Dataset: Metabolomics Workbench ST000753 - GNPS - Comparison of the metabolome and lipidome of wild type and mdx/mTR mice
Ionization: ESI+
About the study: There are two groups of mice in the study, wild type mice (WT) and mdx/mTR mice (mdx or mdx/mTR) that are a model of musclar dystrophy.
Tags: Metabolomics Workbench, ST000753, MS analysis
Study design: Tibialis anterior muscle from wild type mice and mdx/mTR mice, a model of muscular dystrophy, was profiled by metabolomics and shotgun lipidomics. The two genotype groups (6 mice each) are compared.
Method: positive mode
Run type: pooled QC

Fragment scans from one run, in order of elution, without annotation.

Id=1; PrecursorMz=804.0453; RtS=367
mass, int
184.0736, 1.00
782.5679, 0.54
783.5481, 0.62
783.5888, 0.33
784.5353, 0.11
784.5950, 0.27
END

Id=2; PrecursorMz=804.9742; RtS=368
mass, int
184.0719, 1.00
621.4761, 0.03
783.5863, 0.03
784.6136, 0.05
785.5715, 0.04
786.5766, 0.04
END

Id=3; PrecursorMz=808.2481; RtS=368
mass, int
124.9998, 0.06
184.0729, 1.00
185.0759, 0.28
186.0775, 0.06
END

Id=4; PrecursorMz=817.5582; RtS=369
mass, int
184.0731, 0.19
645.4854, 0.15
676.5259, 0.07
769.4749, 0.19
806.5682, 1.00
807.5668, 0.04
808.5745, 0.06
END

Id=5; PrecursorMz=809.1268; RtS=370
mass, int
124.9992, 0.05
184.0724, 1.00
185.0754, 0.29
186.0768, 0.12
805.9938, 0.03
END

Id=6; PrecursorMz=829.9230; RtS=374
mass, int
146.9811, 0.03
184.0726, 0.18
624.5087, 0.11
645.4849, 0.13
646.4887, 1.00
674.5211, 0.04
769.4748, 0.08
770.4797, 0.97
806.5771, 0.07
807.5721, 0.13
808.5797, 0.19
809.5847, 0.09
END

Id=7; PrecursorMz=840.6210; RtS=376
mass, int
699.5327, 1.00
782.5690, 0.16
END

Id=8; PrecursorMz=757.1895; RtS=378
mass, int
125.0023, 0.04
184.0723, 1.00
185.0716, 0.07
754.5284, 0.04
755.5437, 0.07
755.5592, 0.05
END

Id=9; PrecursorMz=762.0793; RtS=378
mass, int
124.9980, 0.05
184.0726, 1.00
185.0748, 0.45
186.0760, 0.28
187.0797, 0.04
END

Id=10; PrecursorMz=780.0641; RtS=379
mass, int
146.9822, 0.05
184.0730, 0.68
185.0759, 0.05
575.4944, 0.11
575.5212, 0.04
597.4877, 0.45
623.5150, 0.06
624.4847, 0.12
624.5057, 0.23
625.5003, 0.11
638.5048, 0.09
638.5392, 0.06
639.5057, 0.04
721.4683, 0.30
721.4926, 0.08
721.5228, 0.04
721.5806, 0.04
732.5273, 0.08
733.5593, 0.04
758.5646, 0.89
759.5762, 1.00
760.5320, 0.04
760.5704, 0.42
END

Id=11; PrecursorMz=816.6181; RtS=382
mass, int
184.0726, 0.13
675.5314, 0.29
758.5677, 1.00
808.5802, 0.05
END

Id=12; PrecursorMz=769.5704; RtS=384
mass, int
184.0718, 0.05
579.5344, 0.09
580.5371, 0.87
600.5047, 0.27
626.5237, 0.22
627.5249, 0.20
628.5271, 1.00
752.5521, 0.08
END

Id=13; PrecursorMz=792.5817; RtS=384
mass, int
184.0735, 0.12
185.0764, 0.03
649.5191, 0.13
650.5229, 0.21
651.5249, 1.00
END

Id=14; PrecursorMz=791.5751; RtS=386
mass, int
184.0723, 0.23
185.0752, 0.08
551.3307, 0.02
606.5518, 0.03
649.5172, 0.07
650.5192, 0.56
789.0433, 0.03
791.5695, 1.00
END

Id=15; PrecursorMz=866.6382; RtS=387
mass, int
184.0723, 0.04
725.5475, 1.00
808.5825, 0.41
END

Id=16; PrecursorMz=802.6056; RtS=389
mass, int
121.1008, 0.04
161.1321, 0.04
163.1520, 0.04
169.0823, 0.05
184.0720, 0.48
189.1654, 0.04
197.0800, 0.72
219.1783, 0.20
220.1779, 0.11
231.0989, 0.04
263.1273, 0.10
441.2919, 0.04
464.3245, 0.04
467.3102, 0.10
575.5010, 0.16
601.5089, 0.06
603.5372, 0.11
617.5446, 0.10
626.5191, 0.06
661.5072, 0.19
743.5108, 0.07
744.5615, 0.14
766.5309, 0.05
767.4593, 0.04
767.5566, 0.15
770.5474, 0.04
784.5464, 0.04
784.6136, 0.04
785.5664, 1.00
790.5757, 0.04
791.5570, 0.10
791.5861, 0.04
792.5764, 0.11
796.5803, 0.04
796.6186, 0.04
800.0151, 0.04
END

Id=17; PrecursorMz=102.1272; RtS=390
mass, int
60.0469, 1.00
60.0837, 0.17
102.1290, 0.94
END

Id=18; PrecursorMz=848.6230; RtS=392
mass, int
184.0723, 0.15
790.5732, 1.00
END

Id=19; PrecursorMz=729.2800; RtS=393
mass, int
184.0738, 1.00
588.4796, 0.11
588.5028, 0.33
END

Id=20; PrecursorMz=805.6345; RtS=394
mass, int
184.0730, 0.71
185.0768, 0.09
622.4709, 0.04
622.4916, 0.08
650.5026, 0.04
650.5257, 0.13
663.5204, 0.04
663.5568, 0.04
664.5374, 1.00
746.4703, 0.05
746.4910, 0.07
747.5719, 0.52
784.5978, 0.07
785.5711, 0.10
END

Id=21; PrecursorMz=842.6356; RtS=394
mass, int
184.0731, 0.09
701.5466, 0.23
784.5850, 1.00
END

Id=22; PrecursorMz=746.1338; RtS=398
mass, int
124.9993, 0.04
146.9808, 0.03
184.0731, 1.00
185.0775, 0.04
551.4979, 0.03
552.5025, 0.04
573.4843, 0.11
574.4879, 0.07
697.4667, 0.09
697.5047, 0.03
698.4838, 0.15
734.5714, 0.92
735.5750, 0.81
END

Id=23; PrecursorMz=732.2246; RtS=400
mass, int
125.0010, 0.03
184.0733, 1.00
185.0755, 0.07
END

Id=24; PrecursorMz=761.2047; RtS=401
mass, int
124.9998, 0.06
184.0726, 1.00
185.0755, 0.16
759.1527, 0.03
END

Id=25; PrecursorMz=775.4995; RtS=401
mass, int
292.2989, 0.03
385.2737, 0.85
386.2773, 1.00
390.2766, 0.57
391.2800, 0.48
508.2809, 0.06
509.2835, 0.10
633.5168, 0.06
634.5268, 0.60
757.5347, 0.09
END

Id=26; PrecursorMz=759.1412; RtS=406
mass, int
86.0968, 0.03
184.0722, 1.00
185.0799, 0.06
575.4899, 0.03
698.5179, 0.03
699.4620, 0.03
734.5466, 0.13
735.5771, 0.06
756.5843, 0.07
757.5439, 0.05
757.5704, 0.06
END

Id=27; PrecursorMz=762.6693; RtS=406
mass, int
124.9998, 0.06
184.0730, 1.00
185.0757, 0.57
186.0776, 0.31
378.2764, 0.08
385.2730, 0.17
621.5208, 0.05
760.1539, 0.12
END

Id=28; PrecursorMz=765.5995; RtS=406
mass, int
184.0722, 0.07
185.0761, 0.02
186.0780, 0.04
187.0793, 0.02
380.2831, 0.01
386.2694, 0.02
387.2844, 0.01
388.2877, 0.01
580.5341, 0.12
624.5044, 0.33
762.5945, 0.02
763.0952, 0.01
765.5930, 1.00
END

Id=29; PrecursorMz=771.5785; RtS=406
mass, int
184.0731, 0.70
185.0747, 0.08
599.4933, 0.10
628.5097, 0.05
628.5528, 0.03
629.5348, 0.05
630.5449, 0.36
723.4882, 0.08
760.5784, 1.00
END

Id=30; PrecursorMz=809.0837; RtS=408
mass, int
125.0001, 0.03
184.0729, 1.00
185.0760, 0.08
625.5115, 0.04
673.5250, 0.05
674.5200, 0.04
724.5020, 0.04
749.5063, 0.03
760.5840, 0.39
761.5877, 0.34
782.5677, 0.37
783.5696, 0.29
797.5074, 0.07
798.5100, 0.05
809.0771, 0.20
END
